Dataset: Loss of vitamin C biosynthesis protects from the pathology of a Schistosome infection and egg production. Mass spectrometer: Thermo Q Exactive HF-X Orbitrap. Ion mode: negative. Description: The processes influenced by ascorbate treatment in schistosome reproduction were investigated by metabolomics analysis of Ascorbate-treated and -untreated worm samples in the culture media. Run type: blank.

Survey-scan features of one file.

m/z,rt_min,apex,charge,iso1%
139.043,5.96,4.5e5,-,-
98.025,5.96,4.4e5,-,-
132.954,5.96,4.0e5,-,-
112.999,5.96,3.8e5,-,-
88.004,5.96,3.7e5,-,-
284.775,5.96,1.5e5,-,-
255.308,5.96,1.3e5,-,-
140.035,5.96,1.2e5,-,-
152.047,5.96,1.2e5,-,-
260.918,5.96,1.1e5,-,-
86.025,5.96,1.1e5,-,-
268.801,5.96,9.8e4,-,-
283.352,5.96,6.6e4,-,-
242.985,5.96,6.4e4,-,-
149.024,5.96,6.2e4,-,-
79.957,5.98,1.3e6,-,-
132.868,5.98,1.0e6,-,-
162.839,5.98,4.6e5,-,-
171.832,5.98,2.9e5,-,-
184.062,5.98,1.7e5,-,-
156.030,5.98,8.5e4,-,-
165.058,5.98,7.6e4,-,-
99.045,5.98,7.5e4,-,-
180.067,6.00,1.7e6,-,-
176.826,6.00,1.2e5,-,-
155.071,6.00,7.6e4,-,-
127.051,6.00,7.4e4,-,-
218.986,6.00,6.5e4,-,-
205.160,6.00,6.2e4,-,-
239.202,6.00,5.0e4,-,-
162.056,6.00,4.8e4,-,-
298.943,6.02,7.3e4,-,-
134.926,6.02,7.3e4,-,-
113.952,6.02,6.5e4,-,-
158.127,6.02,5.6e4,-,-
270.216,6.02,5.2e4,-,-
155.037,6.02,4.8e4,-,-
166.054,6.03,1.7e6,-,-
76.970,6.03,2.9e5,-,-
74.962,6.03,8.7e4,-,-
157.062,6.03,8.3e4,-,-
128.063,6.03,5.8e4,-,-
165.058,6.03,5.2e4,-,-
128.009,6.03,5.1e4,-,-
155.046,6.03,4.8e4,-,-
238.025,6.05,1.7e5,-,-
150.002,6.05,4.9e4,-,-
126.017,6.07,5.8e5,-,-
212.075,6.07,2.1e5,-,-
96.009,6.07,1.7e5,-,-
255.310,6.07,9.6e4,-,-
136.974,6.07,6.3e4,-,-
316.880,6.07,5.8e4,-,-
283.354,6.07,5.1e4,-,-
116.934,6.09,1.3e5,-,-
169.993,6.09,9.7e4,-,-
158.970,6.09,7.5e4,-,-
224.013,6.09,6.9e4,-,-
168.050,6.09,6.7e4,-,-
299.027,6.09,5.7e4,-,-
309.108,6.09,5.2e4,-,-
240.022,6.09,4.9e4,-,-
307.112,6.11,9.8e5,-,-
223.029,6.11,1.1e5,-,-
100.004,6.11,8.0e4,-,-
167.058,6.11,7.8e4,-,-
137.996,6.11,7.3e4,-,-
87.047,6.11,6.2e4,-,-
118.952,6.11,4.8e4,-,-
156.991,6.13,1.2e6,-,-
73.029,6.13,6.0e5,-,-
255.227,6.13,1.0e5,-,-
283.255,6.13,8.1e4,-,-
262.070,6.13,6.0e4,-,-
87.010,6.13,5.6e4,-,-
202.072,6.13,5.2e4,-,-
270.102,6.15,9.9e5,-,-
179.014,6.15,1.6e5,-,-
194.906,6.15,9.3e4,-,-
96.977,6.15,7.8e4,-,-
100.986,6.15,6.6e4,-,-
160.949,6.15,5.1e4,-,-
441.224,6.15,5.1e4,-,-
139.004,6.15,4.8e4,-,-
144.975,6.17,6.7e4,-,-
155.037,6.19,5.4e4,-,-
130.059,6.19,5.3e4,-,-
166.054,6.21,1.2e6,-,-
114.079,6.21,1.3e5,-,-
255.241,6.21,9.3e4,-,-
187.038,6.21,8.2e4,-,-
171.834,6.21,7.1e4,-,-
114.980,6.21,6.2e4,-,-
238.911,6.21,4.9e4,-,-
156.991,6.23,1.6e6,-,-
96.970,6.23,1.6e6,-,-
197.808,6.23,1.2e6,-,-
195.811,6.23,7.2e5,-,-
199.805,6.23,5.6e5,-,-
96.977,6.23,3.4e5,-,-
